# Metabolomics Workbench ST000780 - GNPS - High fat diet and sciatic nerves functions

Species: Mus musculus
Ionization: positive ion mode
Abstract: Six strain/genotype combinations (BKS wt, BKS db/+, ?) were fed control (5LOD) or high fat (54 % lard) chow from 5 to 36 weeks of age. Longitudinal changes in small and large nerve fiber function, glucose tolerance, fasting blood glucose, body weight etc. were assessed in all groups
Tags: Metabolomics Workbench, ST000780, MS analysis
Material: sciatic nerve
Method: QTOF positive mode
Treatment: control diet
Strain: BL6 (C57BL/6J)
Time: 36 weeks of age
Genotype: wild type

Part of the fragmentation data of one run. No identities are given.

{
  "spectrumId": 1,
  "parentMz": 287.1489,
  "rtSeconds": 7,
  "ions": [[59.0610,21],[69.0308,11],[106.9601,32],[113.0543,100],[116.9640,25],[122.9905,10],[128.9486,22],[138.9984,17],[141.9361,10],[166.9792,20],[167.0236,11],[184.1627,38],[194.9868,15],[252.1921,55],[270.1531,32],[270.2034,96],[270.2341,28],[270.2630,23]]
}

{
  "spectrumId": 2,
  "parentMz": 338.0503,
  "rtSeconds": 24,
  "ions": [[112.8950,52],[114.8936,57],[138.9418,64],[139.9149,74],[139.9316,18],[140.9338,24],[141.9145,100],[156.0390,33],[165.9677,80],[180.0103,27],[181.9633,85],[203.9337,91],[236.9167,16],[237.8877,46],[239.8842,30],[239.9130,24],[252.8526,41],[256.0788,19]]
}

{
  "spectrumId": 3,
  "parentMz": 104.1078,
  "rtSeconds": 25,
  "ions": [[58.0677,50],[59.0752,5],[60.0835,60],[104.1088,100]]
}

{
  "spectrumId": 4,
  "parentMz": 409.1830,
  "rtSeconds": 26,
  "ions": [[112.8961,12],[114.8929,25],[136.9389,9],[138.9373,2],[176.8747,3],[210.8741,4],[212.8687,16],[234.9134,5],[236.9100,2],[308.8453,6],[310.8484,40],[409.1806,100]]
}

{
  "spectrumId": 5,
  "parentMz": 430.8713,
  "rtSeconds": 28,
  "ions": [[136.9403,92],[234.9167,100],[332.8942,76],[430.8720,9]]
}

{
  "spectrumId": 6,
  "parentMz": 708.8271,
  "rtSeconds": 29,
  "ions": [[136.9420,19],[218.9472,4],[234.9110,44],[316.9143,62],[332.8886,34],[332.9020,29],[414.8930,52],[428.9395,6],[512.8715,100],[548.7584,14],[570.7301,7],[610.8255,22],[610.8546,43],[648.7075,7]]
}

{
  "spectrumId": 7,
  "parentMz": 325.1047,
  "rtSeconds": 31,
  "ions": [[98.9228,1],[153.0893,1],[160.9016,2],[166.9502,3],[204.0847,1],[242.9973,1],[248.1994,1],[251.0357,1],[253.1690,1],[264.9039,1],[264.9211,2],[264.9854,2],[265.0865,1],[265.1095,1],[265.1865,1],[288.8317,1],[307.1932,1],[325.1046,100]]
}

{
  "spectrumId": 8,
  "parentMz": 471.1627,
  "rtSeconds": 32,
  "ions": [[114.8958,1],[136.9378,1],[176.8781,6],[232.9938,9],[235.0032,2],[244.9561,2],[245.0748,2],[261.1058,5],[277.0308,2],[277.0834,19],[277.1721,5],[325.1541,2],[374.7977,2],[381.8601,3],[388.9087,2],[411.2205,2],[426.8227,4],[471.1605,100]]
}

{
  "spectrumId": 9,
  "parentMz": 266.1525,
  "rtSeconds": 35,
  "ions": [[115.0734,5],[137.0591,3],[165.0006,10],[248.1759,12],[266.1488,100]]
}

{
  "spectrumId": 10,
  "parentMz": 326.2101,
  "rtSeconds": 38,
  "ions": [[207.1028,3],[273.1891,5],[291.2078,2],[326.2088,100]]
}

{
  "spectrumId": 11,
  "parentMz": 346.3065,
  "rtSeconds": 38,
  "ions": [[59.0622,71],[98.9856,50],[100.1122,11],[174.9966,31],[176.9866,23],[250.9980,24],[252.9918,21],[286.2487,20],[329.0038,86],[329.0883,14],[346.3032,100]]
}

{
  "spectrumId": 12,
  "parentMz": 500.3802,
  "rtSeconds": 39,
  "ions": [[57.0435,2],[59.0521,8],[117.0905,11],[175.1338,16],[233.1742,12],[291.2156,14],[374.9803,3],[407.2958,4],[483.3498,35],[483.3681,19],[498.7887,2],[500.3797,100]]
}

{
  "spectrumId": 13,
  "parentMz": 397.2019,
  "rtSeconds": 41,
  "ions": [[117.0720,4],[119.0851,83],[133.0995,3],[149.0226,15],[150.0262,9],[171.1196,5],[256.9610,13],[336.9648,5],[362.2155,4],[380.2136,15],[397.1990,100]]
}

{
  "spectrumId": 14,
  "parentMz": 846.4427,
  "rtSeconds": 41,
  "ions": [[119.0858,12],[281.1383,7],[415.2114,100],[432.2380,45],[846.4418,18]]
}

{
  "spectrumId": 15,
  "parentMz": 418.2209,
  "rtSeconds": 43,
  "ions": [[91.0568,6],[119.0870,100],[120.0901,86],[121.0910,29],[121.0991,8],[122.0943,8],[135.0821,12],[137.0894,11],[256.9629,21],[297.9166,11],[299.2469,8],[383.2159,23],[418.2242,83]]
}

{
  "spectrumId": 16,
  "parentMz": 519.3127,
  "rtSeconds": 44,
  "ions": [[104.1083,12],[437.1922,100],[437.2170,14],[459.0748,5],[459.1647,7]]
}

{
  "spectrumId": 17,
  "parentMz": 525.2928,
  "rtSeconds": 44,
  "ions": [[111.0923,100],[195.0371,6],[272.9972,14],[525.2924,51]]
}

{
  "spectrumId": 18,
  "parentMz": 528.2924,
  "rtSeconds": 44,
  "ions": [[97.0632,4],[113.0700,3],[114.0939,19],[119.0856,31],[135.0808,9],[281.1465,15],[334.0534,4],[415.2121,79],[468.1357,6],[486.1550,9],[511.3794,14],[528.2936,100]]
}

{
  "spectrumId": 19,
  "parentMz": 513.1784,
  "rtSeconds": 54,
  "ions": [[98.9800,2],[110.9754,2],[185.0080,3],[215.0378,2],[217.0531,2],[233.0480,3],[245.0370,2],[245.0502,2],[289.0789,4],[319.0835,8],[352.1333,5],[379.1032,12],[390.9800,5],[392.9606,3],[393.1701,4],[453.1570,43],[471.1707,2],[513.1817,100]]
}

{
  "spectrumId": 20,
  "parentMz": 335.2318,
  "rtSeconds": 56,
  "ions": [[59.0632,100],[98.9735,4],[180.1365,6],[195.0366,9],[215.0712,6],[233.9859,8],[256.9677,29],[274.8706,7],[275.2135,5],[316.8473,6]]
}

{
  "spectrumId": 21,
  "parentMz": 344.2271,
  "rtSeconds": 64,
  "ions": [[152.0642,5],[153.0697,7],[215.0242,14],[327.0774,100],[344.2261,13]]
}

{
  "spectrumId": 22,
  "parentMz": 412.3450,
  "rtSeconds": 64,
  "ions": [[93.0768,2],[100.1114,9],[128.1064,2],[148.8891,2],[153.1225,2],[232.9807,9],[250.9986,3],[261.2220,2],[293.0048,11],[312.9035,2],[323.2592,34],[352.0413,4],[352.0634,1],[371.1632,2],[412.3432,100]]
}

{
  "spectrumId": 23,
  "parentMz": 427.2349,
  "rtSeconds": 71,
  "ions": [[59.0634,33],[232.9868,6],[286.2340,3],[286.2495,7],[307.1915,25],[427.2372,100]]
}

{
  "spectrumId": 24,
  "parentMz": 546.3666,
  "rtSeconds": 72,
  "ions": [[71.0881,6],[87.0457,9],[89.0683,5],[120.9641,5],[121.0623,5],[133.0956,8],[207.9970,26],[247.2062,7],[291.2315,13],[339.2978,21],[361.2802,4],[427.0076,13],[449.3954,13],[459.2479,19],[466.4059,12],[474.7847,15],[537.8558,33],[546.3730,100]]
}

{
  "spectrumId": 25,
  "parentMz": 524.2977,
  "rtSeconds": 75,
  "ions": [[265.2512,5],[339.2890,100],[352.2844,5],[419.2437,6],[419.2643,5],[506.2899,18],[524.2944,70]]
}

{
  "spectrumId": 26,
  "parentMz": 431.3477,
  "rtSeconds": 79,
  "ions": [[59.0624,69],[116.9669,4],[195.0363,19],[237.0822,27],[431.3449,100]]
}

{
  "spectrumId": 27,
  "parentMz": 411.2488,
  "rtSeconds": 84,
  "ions": [[149.0234,11],[150.0285,4],[167.0332,1],[217.0157,25],[232.9815,7],[262.1574,4],[272.8940,4],[277.1496,1],[280.1615,1],[291.1570,3],[292.9979,3],[337.2089,2],[351.1843,3],[352.0423,6],[392.9098,2],[394.2265,5],[394.2487,7],[411.2537,100]]
}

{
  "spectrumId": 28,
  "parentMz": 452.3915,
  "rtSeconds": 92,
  "ions": [[89.0675,5],[133.0853,19],[195.0383,11],[239.1469,100],[271.9382,13],[311.2577,7],[358.2733,10],[435.3621,28],[435.3789,48]]
}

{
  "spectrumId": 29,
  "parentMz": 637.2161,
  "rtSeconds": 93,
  "ions": [[59.0626,19],[523.4168,7],[523.4281,4],[540.4526,28],[620.3990,6],[620.4306,3],[637.2159,100]]
}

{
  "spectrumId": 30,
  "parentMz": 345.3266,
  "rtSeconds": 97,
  "ions": [[59.0632,7],[92.0616,7],[103.0406,8],[119.0860,52],[120.0895,39],[153.0697,9],[181.0145,4],[207.1021,7],[225.0487,8],[255.2327,23],[256.2343,100],[285.3019,8],[328.0779,22],[328.0919,18],[328.2076,20],[328.2670,4]]
}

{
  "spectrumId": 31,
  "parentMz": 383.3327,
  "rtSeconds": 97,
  "ions": [[59.0656,2],[81.0778,2],[107.0888,1],[119.0869,16],[130.9319,4],[145.0984,2],[157.1039,2],[177.1653,2],[218.9485,5],[249.1514,15],[278.9581,1],[383.3283,100]]
}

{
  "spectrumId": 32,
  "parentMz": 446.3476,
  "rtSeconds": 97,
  "ions": [[58.0687,4],[175.1217,15],[175.1359,6],[188.1270,19],[199.1342,14],[202.1443,2],[213.1422,4],[215.1277,21],[229.1467,6],[230.1724,4],[243.1578,5],[244.1931,2],[259.2125,8],[288.2220,9],[318.2177,3],[387.2503,6],[429.3448,4],[446.3491,100]]
}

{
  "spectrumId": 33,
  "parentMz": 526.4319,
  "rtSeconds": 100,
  "ions": [[89.0612,7],[100.1089,4],[104.1120,4],[133.0853,31],[177.1185,11],[283.1826,5],[327.2041,56],[341.3063,32],[385.2776,19],[421.2754,8],[466.1383,6],[466.1520,9],[483.2459,9],[509.3661,6],[509.4157,26],[526.4252,100]]
}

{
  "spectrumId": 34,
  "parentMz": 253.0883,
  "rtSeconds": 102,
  "ions": [[59.0625,33],[116.9680,73],[134.9787,6],[195.0352,100],[253.0878,11]]
}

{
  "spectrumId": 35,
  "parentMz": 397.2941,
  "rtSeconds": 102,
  "ions": [[71.0894,2],[101.0590,4],[128.1073,4],[149.0242,27],[150.0252,8],[165.0921,5],[209.1164,5],[249.0796,4],[256.9547,4],[256.9689,16],[261.1422,6],[262.1512,3],[263.1233,3],[271.1516,11],[277.1983,9],[334.3352,5],[380.2116,29],[397.2892,100]]
}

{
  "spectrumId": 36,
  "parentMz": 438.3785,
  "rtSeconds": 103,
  "ions": [[59.0624,4],[88.0780,4],[89.0619,8],[133.0846,23],[149.0212,12],[177.1087,3],[195.0347,11],[232.9890,3],[239.1478,59],[257.9646,5],[277.2001,5],[334.1778,10],[385.3430,7],[421.2660,6],[421.3370,5],[421.3527,20],[438.3727,100]]
}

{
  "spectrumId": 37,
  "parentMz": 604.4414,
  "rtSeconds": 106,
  "ions": [[89.0607,2],[133.0885,2],[177.1124,3],[305.2469,8],[439.1770,5],[447.2532,4],[460.2691,2],[485.2556,2],[485.2722,3],[500.2565,2],[506.2650,3],[507.4415,4],[519.3252,6],[544.3090,3],[544.3386,14],[546.3477,2],[587.4110,27],[604.4389,100]]
}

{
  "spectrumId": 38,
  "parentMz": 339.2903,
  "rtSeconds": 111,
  "ions": [[55.0561,2],[69.0702,2],[95.0877,3],[97.1048,3],[98.9748,9],[135.1148,3],[158.9969,20],[159.0363,3],[177.0096,2],[216.9883,4],[219.0147,16],[219.0461,2],[219.0628,7],[256.9601,8],[256.9748,11],[279.0218,7],[279.0423,4],[339.2918,100]]
}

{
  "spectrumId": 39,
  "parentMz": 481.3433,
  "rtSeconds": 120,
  "ions": [[309.2971,9],[339.2902,12],[340.2922,100],[420.2600,6],[463.2988,34]]
}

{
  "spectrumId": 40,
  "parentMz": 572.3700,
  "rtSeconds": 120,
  "ions": [[89.0624,4],[104.1089,4],[133.0855,4],[177.1185,2],[178.1145,1],[184.0739,23],[273.0124,1],[311.1922,2],[327.2038,1],[371.2333,5],[372.2329,12],[373.2324,14],[508.7799,1],[513.2198,1],[513.2349,5],[554.3572,12],[555.4315,4],[572.3682,100]]
}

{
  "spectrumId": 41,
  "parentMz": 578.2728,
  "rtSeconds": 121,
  "ions": [[457.2018,100],[475.2090,13],[517.1568,5],[518.2553,88],[578.2808,16]]
}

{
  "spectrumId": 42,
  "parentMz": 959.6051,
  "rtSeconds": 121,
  "ions": [[339.2903,12],[462.2986,10],[480.3079,98],[959.6035,100]]
}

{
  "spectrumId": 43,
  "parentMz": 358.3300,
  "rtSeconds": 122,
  "ions": [[152.0626,6],[229.0391,6],[256.9662,23],[269.2464,48],[341.0939,100],[358.3307,48]]
}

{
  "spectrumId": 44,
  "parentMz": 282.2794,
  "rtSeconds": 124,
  "ions": [[67.0556,1],[116.9687,15],[134.9786,2],[162.0062,2],[180.9765,7],[195.0365,30],[252.2689,7],[264.2683,7],[265.1242,1],[265.2143,1],[282.2793,100]]
}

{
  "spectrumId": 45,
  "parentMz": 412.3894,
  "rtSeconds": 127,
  "ions": [[59.0633,85],[100.1124,26],[146.8744,9],[148.8858,6],[149.0232,10],[217.0227,8],[218.0221,5],[228.2014,5],[232.9829,40],[250.9919,6],[293.0081,33],[311.0079,5],[324.3196,11],[324.3395,5],[336.3279,10],[352.0464,27],[395.2876,11],[412.3914,100]]
}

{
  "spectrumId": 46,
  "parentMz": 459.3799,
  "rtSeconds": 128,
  "ions": [[59.0618,36],[88.0748,5],[195.0300,26],[217.0136,3],[291.2175,9],[338.9640,54],[338.9876,7],[369.2130,11],[396.9814,11],[401.3690,11],[402.0719,7],[418.1235,4],[442.2520,32],[459.3834,100]]
}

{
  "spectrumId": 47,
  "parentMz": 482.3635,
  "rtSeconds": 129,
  "ions": [[89.0606,15],[104.1081,5],[133.0860,26],[177.1116,13],[283.1755,100],[465.3790,28]]
}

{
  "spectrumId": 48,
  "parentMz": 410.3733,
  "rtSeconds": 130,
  "ions": [[59.0627,46],[113.1348,3],[115.0738,3],[149.0235,45],[167.0371,4],[279.1601,9],[283.2707,4],[393.2266,15],[393.2929,2],[393.3306,12],[410.3731,100]]
}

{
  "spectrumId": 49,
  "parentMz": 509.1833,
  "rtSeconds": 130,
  "ions": [[195.0458,3],[211.0509,9],[223.0512,39],[241.0646,3],[324.1046,7],[368.2824,19],[368.2943,39],[379.1657,8],[397.0311,16],[397.0677,8],[453.1252,29],[453.1441,17],[509.1830,100]]
}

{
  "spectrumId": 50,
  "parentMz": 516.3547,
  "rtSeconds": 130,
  "ions": [[195.1223,20],[313.3061,11],[419.3751,100],[436.3899,46],[457.2888,10],[516.3624,70]]
}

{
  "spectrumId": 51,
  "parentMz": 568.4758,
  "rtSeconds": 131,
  "ions": [[59.0621,11],[85.0997,5],[184.0757,15],[374.3033,14],[453.1085,4],[492.3374,6],[509.2039,13],[510.3517,99],[551.4528,22],[568.4788,100]]
}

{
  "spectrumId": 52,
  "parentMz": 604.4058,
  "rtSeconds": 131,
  "ions": [[283.1733,5],[507.4236,49],[524.4495,100]]
}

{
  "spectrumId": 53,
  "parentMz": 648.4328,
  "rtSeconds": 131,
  "ions": [[551.4510,27],[568.4759,100],[648.4333,10]]
}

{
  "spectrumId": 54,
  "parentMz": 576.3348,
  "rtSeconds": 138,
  "ions": [[119.0856,32],[133.0635,10],[195.0361,4],[235.1550,5],[263.1280,9],[397.1978,14],[411.1780,8],[531.2730,85],[576.3312,100]]
}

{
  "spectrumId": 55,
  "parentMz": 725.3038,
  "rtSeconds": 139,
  "ions": [[116.9675,12],[195.0358,100],[600.2224,4],[725.2964,76]]
}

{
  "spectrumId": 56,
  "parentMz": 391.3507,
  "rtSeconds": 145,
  "ions": [[59.0629,33],[116.9689,4],[149.0226,100],[167.0334,13],[177.0892,5],[195.0358,14],[196.0394,7],[197.0426,10],[279.1595,5],[303.0034,5],[356.2992,4],[373.0675,5],[391.3513,35]]
}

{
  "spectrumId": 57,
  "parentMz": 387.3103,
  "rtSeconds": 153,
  "ions": [[193.0263,6],[193.0645,6],[195.0350,6],[327.0699,7],[327.2260,100],[387.3109,25]]
}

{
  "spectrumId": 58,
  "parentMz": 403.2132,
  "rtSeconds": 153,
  "ions": [[59.0601,1],[195.0325,2],[284.2609,4],[321.2079,12],[343.1913,13],[403.2089,100]]
}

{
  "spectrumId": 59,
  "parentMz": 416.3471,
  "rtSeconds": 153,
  "ions": [[59.0630,48],[283.2641,18],[296.3394,5],[297.2774,100],[299.1693,6],[304.0890,9],[399.2443,8],[399.2635,7],[399.3277,19]]
}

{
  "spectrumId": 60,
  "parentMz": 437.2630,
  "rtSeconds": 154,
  "ions": [[59.0622,75],[149.0251,11],[195.0384,26],[243.0875,31],[256.9641,79],[274.9775,7],[298.8898,11],[316.9775,18],[334.1707,28],[336.1842,98],[354.2089,21],[377.2184,21],[377.2395,30],[377.2562,9],[396.2166,26],[420.2919,18],[420.3208,9],[437.2566,100]]
}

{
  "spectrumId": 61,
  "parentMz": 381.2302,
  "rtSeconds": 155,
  "ions": [[321.2109,100],[339.2172,6],[381.2273,13]]
}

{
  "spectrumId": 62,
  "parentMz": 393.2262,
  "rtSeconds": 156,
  "ions": [[59.0638,8],[100.1110,18],[113.0573,10],[149.0230,47],[149.0387,9],[151.0271,6],[195.0426,17],[217.0153,16],[272.9513,12],[358.3036,5],[376.3167,5],[393.2246,100]]
}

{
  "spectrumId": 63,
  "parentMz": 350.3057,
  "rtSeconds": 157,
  "ions": [[83.0873,3],[89.0623,5],[95.0950,1],[100.1142,7],[113.0590,12],[151.0950,4],[227.1964,4],[315.2850,3],[315.2975,1],[315.9332,1],[333.2242,6],[333.2823,6],[333.2965,12],[350.3015,100]]
}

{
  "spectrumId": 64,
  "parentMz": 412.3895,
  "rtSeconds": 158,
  "ions": [[59.0626,47],[100.1127,58],[148.8895,11],[217.0173,14],[218.0186,18],[232.9850,74],[250.9964,10],[293.0043,82],[324.3237,9],[352.0355,10],[352.0540,18],[371.2185,7],[376.3216,20],[395.2386,15],[395.2888,14],[395.3144,14],[395.3923,19],[412.3922,100]]
}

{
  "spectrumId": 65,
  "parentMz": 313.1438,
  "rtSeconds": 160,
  "ions": [[59.0637,5],[91.0544,100],[109.1041,6],[118.0878,11],[119.0872,12],[149.0245,98],[149.0976,4],[205.0910,25],[227.1778,8],[228.9011,5],[239.2455,7],[249.8218,5],[268.2697,7],[284.0867,4]]
}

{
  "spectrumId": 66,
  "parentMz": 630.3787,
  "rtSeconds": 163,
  "ions": [[100.1127,7],[119.0845,16],[133.0620,3],[263.1288,4],[397.2024,9],[411.1779,4],[531.2720,58],[630.3763,100]]
}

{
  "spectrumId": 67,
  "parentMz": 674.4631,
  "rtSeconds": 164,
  "ions": [[267.1217,29],[323.1836,42],[379.2509,4],[415.1753,23],[433.1829,22],[471.2361,23],[489.2468,35],[527.2941,41],[545.3077,69],[583.3650,8],[601.3682,27],[639.4234,5],[657.4371,21],[674.4579,100]]
}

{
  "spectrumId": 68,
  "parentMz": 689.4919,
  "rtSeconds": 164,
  "ions": [[88.0785,3],[89.0630,9],[133.0862,11],[177.1082,18],[527.2875,6],[568.8602,9],[581.2470,18],[629.2281,24],[636.9082,6],[637.2838,9],[637.3121,25],[654.3157,14],[654.3452,3],[672.4769,3],[680.9749,30],[689.4923,100]]
}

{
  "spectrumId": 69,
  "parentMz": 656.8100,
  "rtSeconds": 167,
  "ions": [[525.1940,4],[527.1851,8],[581.2468,10],[582.2484,9],[583.2444,37],[637.3037,13],[639.3088,100],[640.3213,6],[654.3292,5],[656.8115,5]]
}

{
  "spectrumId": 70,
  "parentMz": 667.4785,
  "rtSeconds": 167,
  "ions": [[337.2917,100],[667.4766,17]]
}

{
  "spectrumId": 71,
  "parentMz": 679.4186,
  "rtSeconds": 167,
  "ions": [[239.2363,9],[240.2410,11],[313.2729,49],[314.2762,43],[331.2843,82],[332.2862,76],[348.3110,35],[349.3121,43],[679.4122,100]]
}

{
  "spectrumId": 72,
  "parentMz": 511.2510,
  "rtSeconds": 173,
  "ions": [[213.0035,4],[353.2607,6],[377.1951,21],[390.9724,18],[451.2335,100],[511.2553,31]]
}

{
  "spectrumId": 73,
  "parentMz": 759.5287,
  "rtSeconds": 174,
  "ions": [[295.1951,28],[369.2346,9],[371.0524,4],[387.2438,8],[429.2514,100],[429.2967,10],[607.4601,9],[699.5099,38],[759.5280,90]]
}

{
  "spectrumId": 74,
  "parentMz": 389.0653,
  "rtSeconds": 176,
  "ions": [[116.9679,31],[134.9784,4],[195.0361,100],[371.0541,19],[389.0639,6]]
}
